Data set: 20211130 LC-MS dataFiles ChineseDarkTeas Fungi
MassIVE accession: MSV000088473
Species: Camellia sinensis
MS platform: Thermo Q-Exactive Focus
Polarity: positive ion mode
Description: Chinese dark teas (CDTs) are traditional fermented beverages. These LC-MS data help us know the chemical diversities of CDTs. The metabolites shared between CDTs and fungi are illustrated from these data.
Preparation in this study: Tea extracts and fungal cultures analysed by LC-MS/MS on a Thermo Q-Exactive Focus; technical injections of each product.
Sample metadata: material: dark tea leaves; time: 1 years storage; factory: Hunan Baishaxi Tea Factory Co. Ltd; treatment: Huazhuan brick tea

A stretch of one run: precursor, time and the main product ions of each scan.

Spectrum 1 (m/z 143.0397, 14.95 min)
[56.9652:271] | [60.9581:21] | [61.0074:62]
[70.0127:295] | [78.9972:18] | [79.0180:999]
[88.0233:322] | [97.0078:63] | [100.1123:11]
[102.0131:11] | [102.0341:12] | [114.1154:32]
[120.0237:138]

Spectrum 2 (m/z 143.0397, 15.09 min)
[56.9652:325] | [60.9580:17] | [61.0075:63]
[70.0127:332] | [78.9973:14] | [79.0180:999]
[88.0233:327] | [97.0078:53] | [102.0338:15]
[114.1152:33] | [120.0238:123]

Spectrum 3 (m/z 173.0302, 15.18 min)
[78.9972:37] | [80.9929:105] | [97.0079:25]
[99.0034:228] | [104.0090:103] | [109.9869:22]
[122.0194:769] | [132.0039:243] | [137.0550:19]
[150.0144:999]

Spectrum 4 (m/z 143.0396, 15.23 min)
[56.9652:301] | [60.9580:16] | [61.0074:49]
[70.0127:310] | [78.9976:13] | [79.0180:999]
[88.0233:302] | [97.0078:44] | [102.0340:13]
[114.1154:33] | [120.0238:89]

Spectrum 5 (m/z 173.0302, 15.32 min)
[53.9703:34] | [80.9928:150] | [84.0676:32]
[99.0034:319] | [104.0088:74] | [122.0194:816]
[132.0036:255] | [150.0141:999] | [173.0302:40]

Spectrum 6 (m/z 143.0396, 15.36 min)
[56.9652:307] | [60.9580:15] | [61.0074:64]
[70.0127:318] | [78.9971:11] | [79.0180:999]
[88.0233:317] | [97.0077:37] | [100.1121:11]
[102.0339:12] | [114.1153:26] | [120.0238:73]

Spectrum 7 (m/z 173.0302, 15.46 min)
[78.9970:25] | [80.9928:37] | [97.0078:75]
[99.0034:270] | [100.1122:12] | [104.0085:49]
[122.0194:714] | [126.9988:26] | [132.0037:204]
[145.0352:15] | [150.0143:999] | [173.0302:57]

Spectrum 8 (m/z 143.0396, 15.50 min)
[56.9652:379] | [60.9581:14] | [61.0076:33]
[70.0127:298] | [79.0180:999] | [88.0233:375]
[97.0078:16] | [97.0286:14] | [114.1154:34]
[120.0235:78]

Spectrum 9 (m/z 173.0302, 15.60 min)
[78.9972:12] | [80.9929:37] | [97.0076:71]
[99.0034:300] | [100.1120:13] | [104.0083:55]
[108.9875:13] | [122.0194:824] | [125.9609:11]
[126.9983:43] | [132.0036:223] | [145.0351:30]
[148.9776:26] | [150.0143:999] | [173.0304:72]

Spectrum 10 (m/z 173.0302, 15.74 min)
[78.9971:18] | [80.9926:67] | [97.0078:84]
[99.0034:319] | [100.1122:13] | [104.0086:70]
[108.9879:10] | [122.0194:796] | [126.9980:31]
[132.0037:224] | [145.0352:33] | [148.9775:11]
[150.0143:999] | [173.0302:61]

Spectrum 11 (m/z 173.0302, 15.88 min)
[78.9970:17] | [80.9928:67] | [97.0079:57]
[99.0034:307] | [100.1121:34] | [104.0087:56]
[108.9873:13] | [122.0194:834] | [126.9984:47]
[128.1434:31] | [132.0036:213] | [145.0354:37]
[148.9768:16] | [150.0143:999] | [173.0301:59]

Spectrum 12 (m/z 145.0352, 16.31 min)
[60.9580:22] | [60.9868:21] | [62.9294:56]
[78.9972:54] | [80.9930:21] | [81.0145:83]
[90.0198:26] | [97.0077:159] | [99.0034:67]
[100.1123:41] | [104.0084:42] | [121.9663:101]
[122.0194:999] | [145.0354:75]

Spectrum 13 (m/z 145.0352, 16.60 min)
[60.9869:35] | [62.9293:77] | [78.9972:48]
[81.0144:170] | [85.9321:31] | [90.0196:40]
[97.0077:76] | [104.0089:36] | [121.9664:321]
[122.0193:999]

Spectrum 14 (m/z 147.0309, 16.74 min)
[64.9275:32] | [78.9971:19] | [91.0543:16]
[97.0078:85] | [99.0034:44] | [100.9988:14]
[106.0040:29] | [119.0859:23] | [122.0195:31]
[123.9646:65] | [124.0151:999] | [142.0255:192]
[147.0310:121]

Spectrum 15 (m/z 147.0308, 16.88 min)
[60.9868:20] | [64.9276:58] | [78.9972:28]
[91.0543:24] | [97.0077:106] | [99.0033:47]
[105.0701:22] | [106.0044:31] | [119.0856:30]
[122.0192:28] | [123.9644:110] | [124.0150:999]
[142.0255:193] | [147.0309:130]

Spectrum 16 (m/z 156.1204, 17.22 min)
[59.0314:53] | [62.9900:46] | [75.0263:28]
[77.0419:404] | [81.0004:40] | [87.0624:68]
[93.0368:132] | [100.0578:29] | [105.0732:999]
[115.0940:27] | [121.0680:25] | [123.0836:24]
[128.0891:93] | [133.1046:295] | [156.1205:52]

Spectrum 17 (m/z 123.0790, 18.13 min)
[56.5659:204] | [58.8459:170] | [81.0701:433]
[83.4324:211] | [123.0808:999]

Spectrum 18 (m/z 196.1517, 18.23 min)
[61.0108:185] | [62.9900:90] | [63.0265:23]
[73.0469:116] | [75.0262:30] | [77.0055:19]
[79.0212:137] | [81.0005:38] | [81.0701:182]
[89.0418:25] | [91.0576:999] | [93.0368:54]
[95.0161:28] | [105.0732:109] | [107.0525:130]
[114.0736:67] | [117.0733:23] | [145.1046:45]
[155.1254:29] | [173.1359:827] | [196.1521:152]

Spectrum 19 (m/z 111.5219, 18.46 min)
[67.9150:141] | [67.9896:161] | [80.0648:137]
[88.0043:999] | [97.0097:380] | [98.0073:210]
[100.0112:176]

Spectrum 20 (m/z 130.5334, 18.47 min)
[68.9935:43] | [72.9371:27] | [77.9989:305]
[87.0042:999] | [90.9477:39] | [96.0095:13]
[108.9584:24] | [110.0202:63] | [113.9638:302]

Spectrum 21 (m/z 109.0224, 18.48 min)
[66.9824:18] | [70.9422:31] | [77.0012:219]
[81.0700:26] | [86.0065:999] | [88.9525:29]
[95.0119:23]

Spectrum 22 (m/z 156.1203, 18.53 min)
[59.0315:56] | [62.9903:36] | [75.0263:42]
[77.0420:268] | [87.0624:42] | [93.0368:52]
[105.0732:999] | [115.0936:36] | [133.1050:290]

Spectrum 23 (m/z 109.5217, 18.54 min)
[65.9925:49] | [68.9935:45] | [71.9406:31]
[72.9371:37] | [74.9978:165] | [77.9989:227]
[84.0029:37] | [86.0064:29] | [87.0042:999]
[89.0085:33] | [89.9510:11] | [90.9476:50]
[96.0096:80] | [98.0138:105]

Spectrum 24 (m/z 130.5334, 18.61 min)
[68.9934:38] | [72.9372:36] | [77.9989:261]
[87.0042:999] | [90.9476:28] | [96.0095:76]
[108.9582:19] | [110.0202:17] | [113.9639:354]

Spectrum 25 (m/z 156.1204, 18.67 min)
[59.0315:121] | [76.9043:26] | [77.0420:284]
[87.0625:50] | [93.0368:42] | [105.0732:999]
[115.0943:33] | [128.0890:44] | [133.1044:364]
[149.9726:27]

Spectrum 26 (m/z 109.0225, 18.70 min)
[67.0546:57] | [77.0011:207] | [82.0652:39]
[86.0065:999]

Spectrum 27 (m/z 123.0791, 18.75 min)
[55.9423:11] | [67.0546:30] | [79.0545:17]
[81.0702:132] | [82.0527:999] | [83.0012:14]
[95.0495:18] | [95.0858:16] | [108.0681:18]
[123.0806:436]

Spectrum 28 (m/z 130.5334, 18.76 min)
[68.9936:40] | [72.9373:30] | [77.9989:243]
[87.0042:999] | [90.9477:29] | [96.0095:75]
[108.9583:23] | [113.9639:315]

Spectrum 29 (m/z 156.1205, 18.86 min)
[59.0317:123] | [62.9900:23] | [77.0419:335]
[87.0627:42] | [93.0365:36] | [105.0733:999]
[114.0916:23] | [115.0936:31] | [128.0892:28]
[133.1043:219]

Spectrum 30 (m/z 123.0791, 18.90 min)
[71.0699:26] | [82.0527:999] | [117.8349:24]
[123.0804:211]
